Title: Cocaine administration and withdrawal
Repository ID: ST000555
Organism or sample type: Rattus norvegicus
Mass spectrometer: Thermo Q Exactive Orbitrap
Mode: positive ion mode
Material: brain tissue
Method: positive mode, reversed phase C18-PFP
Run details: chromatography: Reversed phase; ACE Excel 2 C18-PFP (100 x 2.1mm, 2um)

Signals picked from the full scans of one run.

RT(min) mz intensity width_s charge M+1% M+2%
3.18 753.4 6.7e4 4 - - -
3.19 583.2 1.1e5 3 1 32 -
3.19 815.6 9.6e4 2 1 60 -
3.19 587.9 4.6e4 3 - - -
3.19 915.4 3.5e4 5 - - -
3.19 908.2 3.2e4 4 1 55 -
3.20 785.4 1.1e5 3 1 48 -
3.20 174.1 8.3e4 3 - - -
3.20 236.1 6.3e4 2 1 27 -
3.20 792.6 4.8e4 3 - - -
3.20 362.2 4.1e4 3 - - -
3.20 730.0 4.0e4 7 - - -
3.20 755.7 3.9e4 3 - - -
3.20 947.1 3.5e4 4 1 87 -
3.20 232.1 3.3e4 6 - - -
3.20 191.1 3.1e4 4 - - -
3.20 918.1 3.0e4 4 - - -
3.20 770.7 6.6e4 5 - - -
3.20 705.8 5.9e4 3 1 38 -
3.20 911.4 4.7e4 4 - - -
3.20 727.0 3.6e4 4 - - -
3.20 370.3 3.5e4 2 - - -
3.20 250.1 3.3e4 3 - - -
3.20 672.4 3.2e4 2 - - -
3.20 810.2 3.2e4 4 1 72 -
3.20 758.1 2.7e4 3 - - -
3.21 897.8 8.0e4 1 - - -
3.21 723.4 5.3e4 6 - - -
3.21 729.4 4.6e4 4 1 75 -
3.21 941.5 4.3e4 3 - - -
3.21 914.9 4.1e4 3 - - -
3.21 747.5 3.8e4 4 - - -
3.21 776.2 3.3e4 3 - - -
3.21 698.5 3.3e4 6 - - -
3.21 900.1 3.3e4 3 - - -
3.21 131.2 3.2e4 19 - - -
3.21 916.3 2.8e4 4 - - -
3.22 706.3 8.5e4 3 - - -
3.22 762.2 5.7e4 2 - - -
3.22 496.2 5.5e4 2 1 49 -
3.22 495.2 5.4e4 2 - - -
3.22 697.9 4.6e4 5 - - -
3.22 704.3 4.2e4 3 1 56 -
3.22 923.3 4.1e4 3 - - -
3.22 751.3 3.9e4 3 - - -
3.22 765.1 3.6e4 3 - - -
3.22 710.3 3.4e4 3 - - -
3.22 604.4 3.4e4 4 - - -
3.22 908.9 3.2e4 2 - - -
3.22 940.3 3.1e4 3 - - -
3.22 767.3 2.9e4 5 - - -
3.22 728.7 2.8e4 5 - - -
3.22 947.8 2.8e4 2 - - -
3.22 718.4 1.1e5 3 - - -
3.22 95.4 9.9e4 4 - - -
3.22 315.2 9.7e4 2 1 34 -
3.22 912.2 5.7e4 4 - - -
3.22 222.3 4.6e4 4 - - -
3.22 513.9 2.9e4 4 - - -
3.23 206.2 1.1e5 3 - - -
3.23 119.1 6.5e4 75 - - -
3.23 714.3 4.7e4 4 - - -
3.23 759.1 3.8e4 5 - - -
3.23 751.6 3.5e4 4 - - -
3.23 744.1 3.4e4 5 - - -
3.23 962.3 3.2e4 3 1 83 -
3.24 177.0 3.8e4 17 - - -
3.24 752.2 3.0e4 5 - - -
3.24 92.4 2.9e4 7 - - -
3.24 186.1 1.1e5 19 - - -
3.24 746.1 5.1e4 2 - - -
3.24 207.0 3.7e4 14 - - -
3.24 550.4 3.0e4 2 - - -
3.24 733.4 2.8e4 3 - - -
3.25 994.9 9.7e4 3 1 68 -
3.25 860.6 7.6e4 3 1 52 -
3.25 688.7 5.0e4 3 - - -
3.25 840.8 4.2e4 2 - - -
3.25 328.2 3.8e4 2 - - -
3.25 723.7 3.8e4 3 1 58 -
3.25 834.8 3.0e4 2 - - -
3.25 964.2 2.9e4 3 - - -
3.26 124.2 3.0e4 19 - - -
3.26 901.2 1.2e5 2 - - -
3.26 248.1 7.9e4 2 - - -
3.26 731.0 7.8e4 2 - - -
3.26 212.9 5.5e4 15 - - -
3.26 903.3 5.0e4 3 - - -
3.26 247.4 3.8e4 3 - - -
3.26 715.5 3.4e4 7 - - -
3.26 865.9 2.9e4 2 - - -
3.27 195.1 1.0e5 20 - - -
3.27 621.6 6.2e4 2 - - -
3.27 732.8 5.1e4 2 - - -
3.27 80.3 3.3e4 19 - - -
3.28 743.8 5.4e4 2 1 68 -
3.28 569.4 3.4e4 2 - - -
3.28 547.3 3.0e4 2 - - -
3.28 900.7 2.8e4 3 - - -
3.28 638.6 6.6e4 5 - - -
3.28 797.8 6.5e4 4 - - -
3.28 462.4 5.2e4 2 - - -
3.28 768.7 4.7e4 3 - - -
3.28 463.4 3.9e4 2 - - -
3.29 262.1 7.5e4 2 - - -
3.29 918.1 4.0e4 2 - - -
3.29 831.8 3.2e4 2 1 76 -
3.29 141.2 3.1e4 11 - - -
3.29 881.0 2.9e4 7 - - -
3.29 702.2 2.8e4 1 - - -
3.30 214.0 1.0e5 5 - - -
3.30 798.1 9.8e4 4 - - -
3.30 173.0 6.0e4 27 - - -
3.30 300.9 5.0e4 4 - - -
3.30 918.7 2.8e4 2 - - -
3.31 769.1 6.4e4 3 - - -
3.31 913.6 4.6e4 2 1 58 -
3.31 231.1 3.5e4 3 - - -
3.31 809.9 2.9e4 4 - - -
3.32 635.9 9.2e4 2 - - -
3.32 813.7 4.5e4 3 1 74 -
3.32 280.1 4.5e4 3 - - -
3.33 197.0 1.1e5 6 - - -
3.33 702.7 6.8e4 3 - - -
3.33 350.2 4.4e4 3 - - -
3.33 924.3 4.3e4 4 - - -
3.33 682.3 3.4e4 3 - - -
3.33 832.0 2.9e4 4 - - -
3.33 925.0 5.0e4 3 1 29 -
3.33 175.0 3.7e4 18 - - -
3.33 902.6 3.6e4 3 - - -
3.33 788.6 3.4e4 3 - - -
3.33 594.3 3.0e4 3 - - -
3.34 839.5 7.9e4 3 - - -
3.34 838.8 7.8e4 3 - - -
3.34 645.1 7.6e4 2 - - -
3.34 803.7 5.7e4 2 1 46 23
3.34 92.5 3.7e4 9 - - -
3.35 896.1 8.8e4 2 - - -
3.35 948.3 6.6e4 2 1 42 -
3.35 840.2 4.9e4 2 1 69 -
3.35 104.2 3.9e4 71 - - -
3.35 162.0 3.8e4 18 - - -
3.35 802.8 3.2e4 3 - - -
3.35 787.3 3.0e4 2 - - -
3.35 896.7 4.4e4 3 - - -
3.35 656.3 2.8e4 2 1 53 -
3.36 313.2 1.0e5 2 - - -
3.36 837.6 7.7e4 2 - - -
3.36 895.4 3.9e4 4 - - -
3.36 874.6 2.8e4 4 - - -
3.37 292.2 3.8e4 3 - - -
3.37 613.5 3.3e4 2 - - -
3.37 315.5 3.0e4 3 - - -
3.38 184.2 1.1e5 3 - - -
3.38 316.0 2.8e4 5 - - -
3.38 244.1 5.4e4 3 - - -
3.38 953.3 4.5e4 3 - - -
3.39 918.4 4.9e4 4 - - -
3.39 996.7 4.9e4 3 - - -
3.39 263.4 4.3e4 3 - - -
3.40 264.0 1.2e5 3 1 25 -
3.40 220.9 7.0e4 3 - - -
3.40 355.2 4.5e4 2 1 36 -
3.40 881.8 4.5e4 5 - - -
3.40 269.1 3.0e4 3 - - -
3.40 226.3 3.0e4 6 - - -
3.40 372.2 4.5e4 2 1 35 -
3.40 277.2 2.9e4 3 - - -
3.40 911.4 2.7e4 2 - - -
3.41 187.0 7.2e4 19 - - -
3.41 469.2 7.2e4 3 - - -
3.41 923.2 3.2e4 2 - - -
3.42 725.6 5.5e4 3 - - -
3.42 871.1 4.7e4 2 - - -
3.42 208.1 5.2e4 4 - - -
3.42 329.0 2.8e4 3 - - -
3.43 870.5 7.2e4 4 - - -
3.43 309.5 3.3e4 2 - - -
3.43 258.1 3.0e4 4 - - -
3.43 751.8 3.0e4 2 1 63 -
3.44 166.2 1.2e5 3 - - -
3.44 314.9 7.2e4 5 - - -
3.44 424.2 5.4e4 4 - - -
3.44 726.5 4.2e4 5 - - -
3.44 316.0 3.8e4 5 - - -
3.44 450.8 3.6e4 4 - - -
3.44 652.3 1.3e5 2 1 25 -
3.44 446.9 8.9e4 4 - - -
3.44 335.2 8.5e4 2 1 22 -
3.44 748.8 5.2e4 2 - - -
3.44 884.9 4.9e4 2 - - -
3.44 727.3 4.1e4 2 - - -
3.44 883.0 3.6e4 4 - - -
3.44 426.1 3.5e4 3 - - -
3.44 427.2 3.4e4 4 - - -
3.44 794.5 3.2e4 2 - - -
3.44 468.2 3.2e4 5 - - -
3.44 773.1 2.9e4 4 - - -
3.44 808.4 2.8e4 3 - - -
